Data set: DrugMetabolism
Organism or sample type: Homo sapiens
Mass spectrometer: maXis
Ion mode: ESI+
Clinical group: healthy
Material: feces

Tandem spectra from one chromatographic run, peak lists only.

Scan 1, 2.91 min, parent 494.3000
133.085 100
177.111 92
89.055 65
479.229 39
155.098 34
199.126 31
102.063 26
303.033 20
491.762 20
180.100 19
221.136 19
491.233 17
479.559 16
283.160 15
267.049 14
471.914 14
87.040 13
210.111 13
265.163 11
243.152 10
154.119 10
131.070 10
299.097 9
454.131 9
233.082 9
269.153 9
252.196 9
455.662 9
103.063 8
123.031 8
407.697 8
459.131 8
477.232 8
135.098 8
276.146 8
129.058 8

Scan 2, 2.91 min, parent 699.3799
699.378 100
696.367 22
696.875 15
177.111 7
233.076 7
697.397 6
133.084 6
89.054 5
688.400 5
688.881 5
349.180 4
689.381 4
608.489 3
615.093 3
95.046 3
523.589 3
662.006 2
476.155 2
546.627 2
696.974 2
250.139 2
172.104 2
409.161 2
547.775 2
581.758 2
134.074 2
313.194 2
426.258 2
205.137 2
403.193 2
458.246 2
503.771 2
554.170 2
605.174 2
189.080 2
291.080 2

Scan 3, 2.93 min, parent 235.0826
233.076 100
235.081 88

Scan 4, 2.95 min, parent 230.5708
105.030 100
215.021 41
197.009 34
163.026 26
160.991 23
207.052 22
181.037 19
178.998 17
149.057 17
145.014 16
225.066 13
150.060 11
106.034 8
216.024 6
180.002 5
198.011 4
186.089 4
218.068 4
202.022 4
92.996 4
106.017 4
95.038 3
151.063 3
160.006 3
217.063 3
182.992 3
209.058 3
223.029 3
176.021 3
227.055 3

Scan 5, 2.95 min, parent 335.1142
230.069 100
285.064 5
105.029 4
303.132 3
267.053 3

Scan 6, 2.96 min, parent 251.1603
251.159 100
117.990 6
121.024 6
229.067 6
222.154 5
234.150 5
217.078 5
165.985 5
200.999 4
90.972 4
207.050 4

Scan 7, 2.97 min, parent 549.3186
337.104 100
338.105 17
233.076 14
133.084 6
547.285 5
547.624 4
166.088 3
234.080 3
508.189 3
188.095 3
199.121 3
274.103 3
546.301 3
504.563 2
144.075 2
177.106 2
360.163 2
89.057 2

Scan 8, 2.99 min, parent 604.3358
604.336 100
602.358 9
133.083 7
89.056 4
593.844 3
594.350 3
415.188 3
482.220 3
276.153 3
420.147 2
255.157 2
298.161 2
517.218 2
545.516 2
546.286 2
370.110 2
117.087 2
203.102 2
232.124 2
311.153 2
432.988 2
591.292 2
593.354 2
496.284 2
534.534 2
159.115 2
351.174 2
391.045 2
502.244 2
240.064 2
292.172 2
324.197 2
400.940 2
403.096 2
601.631 2
177.112 2

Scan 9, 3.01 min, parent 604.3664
221.132 100
89.054 53
574.625 51
601.322 47
337.104 39
177.117 38
133.077 37
602.343 36
254.148 36
168.103 35
190.119 34
497.201 34
365.137 32
349.197 31
458.242 31
572.928 30
230.083 29
232.021 29
166.081 28
264.102 28
229.141 27
428.067 27
586.176 27
360.157 26
581.401 26
593.354 26
265.161 25
585.251 25
276.168 25
351.174 25
433.140 25
450.713 25
509.419 25
536.254 25
215.148 24
293.067 24

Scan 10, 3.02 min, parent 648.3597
648.360 100
337.104 92
646.385 23
338.101 15
133.082 11
646.345 10
645.359 8
637.862 6
645.866 6
298.164 5
645.301 5
331.196 5
309.687 5
479.104 5
608.231 5
637.361 5
219.061 4
277.108 4
355.161 4
524.240 4
568.282 4
609.733 4
262.129 4
646.234 4
373.099 4
443.173 4
492.807 4
231.108 4
301.123 4
331.155 4
391.082 4
489.786 4
570.195 4
573.306 4
166.090 4
386.100 4

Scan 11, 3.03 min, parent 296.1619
124.072 100
296.163 96
126.088 79
125.080 47
285.159 39
130.063 16
283.139 15
178.998 12
225.136 12
275.058 12
212.128 10
180.103 9
289.117 9
273.159 9
273.132 9
265.106 9
285.060 9
167.003 8
253.145 8
268.064 8
259.204 8
277.138 8
279.181 8
162.106 7
169.087 7
270.125 7
237.049 7
277.230 7
164.053 6
202.099 6
137.075 6
245.075 6
251.054 6
257.244 6
286.080 6

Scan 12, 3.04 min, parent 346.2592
346.262 100
125.082 24
160.133 21
173.116 16
232.150 16
155.105 14
329.174 13
163.029 11
293.206 10
202.107 10
233.159 10
283.146 10
311.217 10
263.044 9
303.091 9
206.078 9
142.121 9
219.139 9
211.170 8
298.082 8
325.143 8
124.074 8
222.101 8
297.163 8
82.037 8
180.111 8
288.994 8
327.045 8
344.139 8
123.115 7
157.980 7
248.119 7
252.139 7
296.116 7
172.131 7
329.207 7

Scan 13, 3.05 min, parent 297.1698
125.080 100
124.073 81
126.087 64
297.168 63
83.080 38
285.160 26
283.145 20
211.116 19
123.076 17
295.155 15
281.096 13
211.159 13
212.125 12
96.078 11
261.184 11
269.124 11
165.073 10
170.059 10
266.075 10
225.140 9
171.075 8
282.178 8
132.097 8
233.065 8
233.037 8
256.098 8
251.113 7
145.984 7
149.085 7
197.102 7
177.128 6
281.161 6

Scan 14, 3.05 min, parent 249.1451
249.144 100
129.049 11
195.040 7
179.004 5
193.078 5
215.034 5
197.014 5
231.025 4
198.017 3
233.187 3
191.067 3
228.064 3
185.129 3

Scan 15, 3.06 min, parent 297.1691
125.078 100
124.072 90
126.087 66
285.150 43
83.082 28
235.130 26
222.146 21
271.138 20
204.109 16
223.120 16
285.055 16
94.060 16
265.163 16
279.114 15
211.119 15
264.164 15
281.134 15
257.057 14
290.088 14
207.016 14
218.999 14
81.025 13
126.062 13
166.050 13
137.077 13
187.077 13
264.055 13
122.091 12
192.097 12
215.026 12
244.096 12
266.917 12
110.059 12
226.133 12
279.148 12
286.161 12

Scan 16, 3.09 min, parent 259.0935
259.092 100
241.179 4
193.120 3
100.984 3
244.000 3
229.085 2
168.086 2
209.115 2
231.030 2
178.053 2
245.115 2
213.964 2
236.037 2

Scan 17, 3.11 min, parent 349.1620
349.165 100
285.117 21
315.160 16
175.109 12
243.074 9
334.975 9
339.064 9
220.201 9
224.148 9
112.072 9
321.093 8
283.103 8
149.055 8
287.215 8
212.089 7
329.112 7
106.030 7
297.209 7
333.410 7
222.107 7
273.151 6
302.010 6
234.132 6
257.138 6
299.114 6
326.139 6
166.081 6
190.960 6
319.964 6
139.085 6
303.122 6
326.109 6
331.221 6
347.282 6
124.073 5
261.133 5

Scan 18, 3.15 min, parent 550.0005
337.103 100
338.106 31
133.084 7
547.266 7
287.165 6
186.116 6
344.076 6
431.137 6
543.534 6
101.055 5
184.101 5
284.127 5
529.104 5
188.103 5
201.124 5
146.095 5
192.080 5
520.655 5
548.298 5
89.058 5
237.105 5
258.080 5
259.095 5
298.161 5
428.146 5
437.126 5
467.533 5
469.171 5
155.097 4
240.999 4
177.106 4
281.160 4
548.233 4
116.065 4
531.203 4
547.711 4

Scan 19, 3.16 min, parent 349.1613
349.162 100
347.229 7
347.110 6
347.188 5
198.986 5
168.982 5
244.071 5
292.013 4
151.146 4
331.221 3
139.109 3
290.081 3
211.042 3
211.070 3
327.062 3
117.065 3
146.057 3
163.076 3
256.040 3
290.233 3
310.102 3
331.186 3
307.210 2
347.259 2
329.188 2
169.073 2
135.079 2
207.058 2
289.075 2
329.080 2
332.214 2

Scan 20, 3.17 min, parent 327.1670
327.167 100
202.088 37
218.071 13
163.083 10
145.064 9
81.067 8
217.107 8
325.187 8
241.043 8
305.145 7
139.036 7
309.195 7
139.086 7
189.123 7
147.062 6
165.076 6
125.092 6
114.086 5
211.136 5
296.166 5
274.103 5
211.167 5
275.118 5
286.097 5
195.166 5

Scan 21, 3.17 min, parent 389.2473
387.238 100
214.162 80
364.115 80
245.111 78
210.065 74
357.135 64
233.165 62
358.044 58
275.138 54
387.118 54
125.089 52
155.102 52
193.138 52
316.095 52
328.204 52
367.680 52
205.133 50
215.022 50
234.082 50
222.041 48
325.117 48
371.128 48
219.125 46
236.094 46
356.063 46
356.249 46
157.107 44
166.124 44
371.180 44
179.000 42
353.190 42
191.027 40
344.155 40
168.075 38
239.156 38
299.077 38

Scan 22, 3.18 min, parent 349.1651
349.163 100
347.181 16
275.097 9
307.209 9
306.109 9
283.145 8
308.016 8
310.989 8
192.073 7
233.069 7
272.067 7
288.906 7
347.112 7
318.163 7
225.105 7
255.889 7
288.152 6
212.140 6
159.096 6
285.180 6
177.054 6
195.098 6
199.065 6
247.929 6
283.050 6
330.258 6
194.972 5
347.141 5
290.098 5
311.946 5
165.085 4
310.069 4
318.108 4

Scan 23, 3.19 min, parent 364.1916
235.009 100
97.060 97
322.687 97
293.130 94
356.087 94
181.050 91
306.046 91
300.186 89
362.159 89
105.031 86
149.058 86
293.209 80
195.118 77
229.122 74
320.088 74
327.197 74
118.078 71
273.161 71
208.110 69
248.177 69
182.083 66
337.173 66
131.980 63
259.104 63
166.068 60
245.117 60
260.129 60
347.225 60
348.273 60
124.074 57
248.136 57
329.200 54
82.049 51
123.043 51
210.893 51
318.183 49

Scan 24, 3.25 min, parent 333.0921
149.058 100
212.201 56
333.095 35
331.298 31
318.308 13
105.030 11
209.121 11
331.217 11
331.148 10
128.076 10
135.010 9
213.208 9
282.079 9
314.235 9
227.131 9
277.206 9
95.045 8
234.084 8
316.101 7
322.703 7
291.112 7
167.028 7
169.101 7
316.240 7
312.138 6
77.032 6
144.133 6
259.206 6
292.185 6
151.091 6
158.151 5
236.951 5
317.079 5
322.159 5
331.115 5

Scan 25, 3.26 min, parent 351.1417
351.141 100
349.197 18
329.063 16
257.125 15
349.115 14
291.125 14
269.090 12
338.001 12
191.115 11
209.078 11
265.083 11
285.121 11
198.077 11
125.098 11
239.106 11
305.229 10
316.151 9
267.938 9
149.016 9
89.934 8
262.107 8
348.002 8
149.054 8
223.108 8
283.049 8
305.199 8
341.247 8
240.158 8
349.086 8
191.067 7
233.076 7
247.084 7
287.129 7
291.911 7
231.097 7
270.142 6

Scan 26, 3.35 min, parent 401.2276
166.084 100
180.100 98
387.212 76
276.146 74
303.170 68
209.125 32
291.169 25
304.175 23
254.153 21
338.689 18
374.209 16
244.133 15
116.065 15
126.089 13
165.141 12
171.093 11
292.172 10
399.190 10
401.233 10
124.070 10
330.651 9
399.311 8
84.069 8
148.108 8
245.137 7
339.214 7
387.044 7
358.215 7
373.198 7
167.081 7
257.133 7
344.092 7
217.130 6
224.130 6
255.154 6
311.938 6

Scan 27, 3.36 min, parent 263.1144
261.108 100
233.127 4
163.081 3
224.123 2

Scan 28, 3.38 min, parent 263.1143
261.109 100
263.115 38
214.216 4
215.219 3
131.081 2
251.026 2
261.011 2

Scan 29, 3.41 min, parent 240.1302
163.073 100
105.029 20
164.076 10
117.087 10
123.038 3
106.032 2

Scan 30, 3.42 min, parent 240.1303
163.073 100
105.030 24
117.087 12
164.078 9
